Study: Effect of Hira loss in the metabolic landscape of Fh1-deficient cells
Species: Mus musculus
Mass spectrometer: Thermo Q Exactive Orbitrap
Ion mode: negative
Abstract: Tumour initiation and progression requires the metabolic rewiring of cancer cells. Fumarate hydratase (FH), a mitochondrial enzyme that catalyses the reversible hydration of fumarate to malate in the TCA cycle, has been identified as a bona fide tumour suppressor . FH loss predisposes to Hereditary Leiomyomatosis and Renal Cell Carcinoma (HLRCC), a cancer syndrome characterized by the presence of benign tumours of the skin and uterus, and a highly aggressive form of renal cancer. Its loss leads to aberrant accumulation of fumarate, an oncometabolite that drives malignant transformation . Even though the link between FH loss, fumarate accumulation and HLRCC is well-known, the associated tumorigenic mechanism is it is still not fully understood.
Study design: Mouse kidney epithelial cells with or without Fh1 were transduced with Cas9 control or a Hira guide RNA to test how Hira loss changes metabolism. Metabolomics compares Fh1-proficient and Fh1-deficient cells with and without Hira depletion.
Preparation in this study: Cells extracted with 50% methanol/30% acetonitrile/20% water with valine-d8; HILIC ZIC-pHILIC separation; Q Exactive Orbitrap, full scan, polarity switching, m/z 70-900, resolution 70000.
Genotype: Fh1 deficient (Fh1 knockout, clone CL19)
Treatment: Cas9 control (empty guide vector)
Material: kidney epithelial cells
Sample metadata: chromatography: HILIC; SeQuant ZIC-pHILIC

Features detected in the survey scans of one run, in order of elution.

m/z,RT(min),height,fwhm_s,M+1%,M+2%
653.795,16.89,3.2e5,9,-,-
230.948,16.89,3.2e5,15,-,-
449.845,16.89,2.5e5,11,-,-
228.958,16.89,2.4e5,22,-,-
257.923,16.89,1.4e5,17,-,-
162.907,16.89,9.9e4,9,-,-
640.781,16.90,8.9e5,5,-,-
567.802,16.90,8.2e5,6,-,-
726.750,16.90,7.3e5,5,-,-
693.763,16.90,6.7e5,5,-,-
587.798,16.90,6.7e5,7,-,-
409.358,16.90,4.9e5,6,-,-
779.731,16.90,4.2e5,5,-,-
180.927,16.90,3.4e5,15,-,-
852.712,16.90,2.8e5,8,-,-
485.855,16.90,2.7e5,13,-,-
674.269,16.90,2.2e5,7,-,-
146.980,16.90,1.9e5,20,-,-
128.981,16.90,1.1e5,11,-,-
668.765,16.92,7.9e5,8,-,-
461.838,16.92,6.5e5,6,-,-
595.786,16.92,4.2e5,6,-,-
575.790,16.92,4.1e5,6,-,-
376.372,16.92,3.8e5,6,-,-
606.791,16.92,3.7e5,6,-,-
609.794,16.92,3.0e5,6,-,-
701.750,16.92,2.7e5,3,-,-
670.760,16.92,2.5e5,10,-,-
81.015,16.92,2.5e5,17,-,-
662.777,16.92,2.2e5,6,-,-
842.701,16.92,2.1e5,7,-,-
484.833,16.92,1.9e5,11,-,-
141.982,16.92,1.9e5,14,-,-
183.984,16.92,1.8e5,11,-,-
856.675,16.94,8.0e5,6,-,-
415.859,16.94,6.0e5,7,-,-
359.872,16.94,5.4e5,6,-,-
469.825,16.94,3.9e5,6,-,-
636.759,16.94,3.8e5,5,-,-
681.754,16.94,3.6e5,6,-,-
